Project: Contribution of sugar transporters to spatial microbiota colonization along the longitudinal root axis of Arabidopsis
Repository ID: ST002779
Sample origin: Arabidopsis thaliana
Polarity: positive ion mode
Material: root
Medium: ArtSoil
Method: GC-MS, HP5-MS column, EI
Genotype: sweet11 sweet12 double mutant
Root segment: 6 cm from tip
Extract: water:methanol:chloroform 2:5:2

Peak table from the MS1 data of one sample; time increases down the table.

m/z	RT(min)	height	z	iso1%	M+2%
345.1	13.58	5.9e3	-	-	-
318.1	13.58	5.7e3	-	-	-
163.0	13.58	5.3e3	1	21	22
255.0	13.58	4.3e3	-	-	-
215.1	13.58	4.3e3	-	-	-
271.1	13.58	3.9e3	-	-	-
435.2	13.58	2.9e3	1	41	26
346.1	13.58	2.7e3	-	-	-
185.0	13.58	2.3e3	-	-	-
151.0	13.58	2.0e3	-	-	-
242.0	13.58	1.7e3	-	-	-
109.0	13.58	1.9e3	-	-	-
360.1	13.58	1.8e3	-	-	-
392.1	13.58	2.1e3	-	-	-
253.0	13.59	6.9e3	1	27	-
277.1	13.61	1.9e3	-	-	-
292.1	13.62	1.3e4	1	34	17
333.1	13.62	2.8e3	-	-	-
204.1	13.64	7.8e3	-	-	-
247.0	13.64	3.2e3	-	-	-
146.1	13.65	2.2e3	-	-	-
110.0	13.68	2.5e3	-	-	-
117.0	13.68	6.7e3	-	-	-
67.0	13.68	2.3e3	-	-	-
111.0	13.68	2.3e3	-	-	-
183.0	13.68	2.0e3	-	-	-
258.1	13.68	1.6e3	-	-	-
317.2	13.68	1.3e4	1	29	15
201.1	13.68	1.0e4	1	18	-
129.0	13.68	6.5e3	-	-	-
104.0	13.68	3.2e3	-	-	-
135.0	13.68	3.0e3	-	-	-
97.0	13.68	3.0e3	-	-	-
83.0	13.68	2.8e3	-	-	-
199.0	13.68	2.5e3	-	-	-
118.0	13.68	2.4e3	-	-	-
185.0	13.68	2.3e3	-	-	-
193.0	13.68	2.2e3	-	-	-
93.0	13.68	1.9e3	-	-	-
153.0	13.68	1.8e3	-	-	-
81.0	13.68	1.8e3	-	-	-
177.0	13.68	1.6e3	-	-	-
273.0	13.68	1.6e3	-	-	-
103.0	13.69	1.1e4	-	-	-
221.0	13.69	1.1e4	1	22	13
251.0	13.69	7.4e3	1	28	-
152.0	13.69	5.7e3	-	-	-
310.0	13.69	3.0e3	1	31	-
151.0	13.69	1.7e3	-	-	-
124.0	13.69	1.6e3	-	-	-
209.0	13.69	1.6e3	-	-	-
159.0	13.69	1.6e3	-	-	-
257.1	13.69	3.9e3	-	-	-
140.0	13.69	3.6e3	-	-	-
247.1	13.69	3.5e3	1	27	-
356.0	13.69	1.6e3	-	-	-
312.1	13.70	2.1e3	-	-	-
188.1	13.70	2.9e3	-	-	-
299.0	13.70	3.5e3	-	-	-
314.1	13.73	4.2e3	1	31	16
174.0	13.73	1.6e3	-	-	-
305.1	13.74	3.3e3	1	28	-
333.1	13.74	2.6e3	1	32	19
205.1	13.75	3.6e3	-	-	-
277.1	13.75	2.2e3	-	-	-
307.1	13.75	3.6e3	1	29	-
189.0	13.75	3.1e3	-	-	-
257.0	13.79	1.6e3	-	-	-
204.0	13.80	2.7e3	-	-	-
309.0	13.80	2.4e3	1	31	13
118.0	13.80	4.2e3	-	-	-
280.1	13.80	2.7e3	-	-	-
120.0	13.82	1.1e4	-	-	-
91.0	13.82	4.5e3	-	-	-
65.0	13.82	2.7e3	-	-	-
94.0	13.82	2.6e3	-	-	-
121.0	13.83	1.2e4	1	11	-
93.0	13.83	4.6e3	-	-	-
119.0	13.83	2.2e3	-	-	-
115.0	13.83	3.1e3	-	-	-
133.0	13.84	1.0e4	-	-	-
129.0	13.84	4.0e3	-	-	-
216.0	13.84	1.9e3	-	-	-
258.1	13.84	6.5e3	-	-	-
116.0	13.84	2.8e3	-	-	-
307.1	13.84	2.4e3	1	31	-
259.0	13.84	2.3e3	-	-	-
154.0	13.84	2.1e3	-	-	-
82.0	13.84	1.9e3	-	-	-
68.0	13.84	1.7e3	-	-	-
244.1	13.85	1.2e4	1	25	15
128.0	13.85	1.2e4	-	-	-
172.1	13.85	5.7e3	-	-	-
218.1	13.85	3.3e3	-	-	-
156.0	13.85	3.0e3	-	-	-
219.1	13.85	2.6e3	-	-	-
346.1	13.85	2.4e3	1	34	22
186.0	13.85	2.0e3	-	-	-
451.2	13.85	1.7e3	-	-	-
302.1	13.85	8.2e3	1	24	16
276.1	13.85	4.2e3	-	-	-
89.0	13.85	2.9e3	-	-	-
146.0	13.85	2.4e3	-	-	-
227.0	13.85	1.9e3	-	-	-
392.2	13.85	1.1e4	1	33	17
205.1	13.87	5.6e3	-	-	-
206.0	13.87	2.8e3	-	-	-
189.0	13.87	2.3e3	-	-	-
255.0	13.87	1.9e3	-	-	-
372.1	13.87	1.7e3	-	-	-
145.0	13.89	1.7e3	-	-	-
207.0	13.89	1.5e4	1	23	12
267.0	13.89	6.6e3	-	-	-
295.1	13.89	6.3e3	1	31	24
325.0	13.89	4.4e3	1	37	-
326.9	13.89	3.4e3	-	-	-
265.0	13.89	2.2e3	-	-	-
267.9	13.89	2.1e3	-	-	-
476.0	13.89	2.1e3	-	-	-
489.0	13.89	1.8e3	-	-	-
477.0	13.89	1.6e3	-	-	-
401.0	13.89	1.0e4	1	33	30
459.0	13.89	4.2e3	1	45	-
475.0	13.89	4.0e3	-	-	-
415.0	13.89	2.4e3	1	45	-
384.9	13.89	1.7e3	1	36	-
299.0	13.92	2.3e3	-	-	-
270.1	13.92	2.2e3	-	-	-
305.1	13.92	2.2e3	-	-	-
246.0	13.93	3.3e3	1	28	16
392.1	13.94	1.8e3	-	-	-
193.0	13.96	3.4e3	1	18	-
191.1	13.97	1.3e4	1	21	-
218.1	13.98	2.8e3	-	-	-
146.1	13.98	3.1e3	-	-	-
157.0	13.99	4.7e3	1	20	-
142.0	13.99	2.6e3	-	-	-
256.1	13.99	3.2e3	-	-	-
219.0	14.00	2.6e3	-	-	-
117.0	14.00	6.8e3	-	-	-
292.1	14.00	3.6e3	-	-	-
72.1	14.01	4.5e3	-	-	-
257.0	14.01	1.5e4	1	22	27
133.0	14.01	1.2e4	-	-	-
221.1	14.01	1.1e4	-	-	-
217.1	14.01	1.0e4	-	-	-
231.1	14.01	8.4e3	1	24	22
333.1	14.01	6.4e3	1	32	18
67.0	14.01	5.8e3	-	-	-
143.0	14.01	5.5e3	-	-	-
285.0	14.01	5.3e3	1	28	30
303.1	14.01	5.0e3	1	29	-
301.0	14.01	4.4e3	1	30	-
319.1	14.01	4.4e3	1	35	20
115.0	14.01	4.0e3	-	-	-
222.0	14.01	3.0e3	-	-	-
163.0	14.01	2.6e3	-	-	-
171.0	14.01	2.4e3	-	-	-
392.2	14.01	2.3e3	-	-	-
99.0	14.01	2.2e3	-	-	-
223.0	14.01	2.0e3	1	19	21
331.1	14.01	2.0e3	1	37	-
119.0	14.01	1.9e3	-	-	-
183.0	14.01	1.5e4	-	-	-
305.1	14.01	1.4e4	1	32	21
129.1	14.01	1.1e4	-	-	-
229.1	14.01	4.5e3	-	-	-
185.0	14.01	4.1e3	-	-	-
215.0	14.01	3.9e3	-	-	-
189.0	14.01	3.6e3	-	-	-
116.0	14.01	3.2e3	-	-	-
190.0	14.01	2.6e3	-	-	-
141.0	14.01	2.3e3	-	-	-
111.0	14.01	2.0e3	-	-	-
201.0	14.01	2.0e3	-	-	-
169.0	14.01	1.9e3	-	-	-
244.0	14.01	1.7e3	-	-	-
184.0	14.02	3.9e3	-	-	-
245.0	14.02	2.0e3	-	-	-
242.2	14.07	2.0e3	-	-	-
116.0	14.08	2.4e3	-	-	-
256.1	14.08	1.7e3	-	-	-
160.1	14.08	8.5e3	1	17	6
346.2	14.08	3.2e3	-	-	-
201.1	14.08	2.6e3	-	-	-
262.1	14.08	2.0e3	-	-	-
98.0	14.08	1.8e3	-	-	-
132.0	14.09	1.2e4	-	-	-
129.0	14.09	1.0e4	-	-	-
145.0	14.09	7.1e3	-	-	-
257.1	14.09	2.3e3	-	-	-
143.0	14.09	2.0e3	-	-	-
81.0	14.09	1.8e3	-	-	-
144.0	14.09	1.6e3	-	-	-
204.1	14.09	4.9e3	-	-	-
300.2	14.09	2.0e3	1	34	-
241.1	14.09	1.8e3	-	-	-
217.1	14.10	8.9e3	-	-	-
218.1	14.11	3.4e3	-	-	-
219.1	14.12	2.7e3	-	-	-
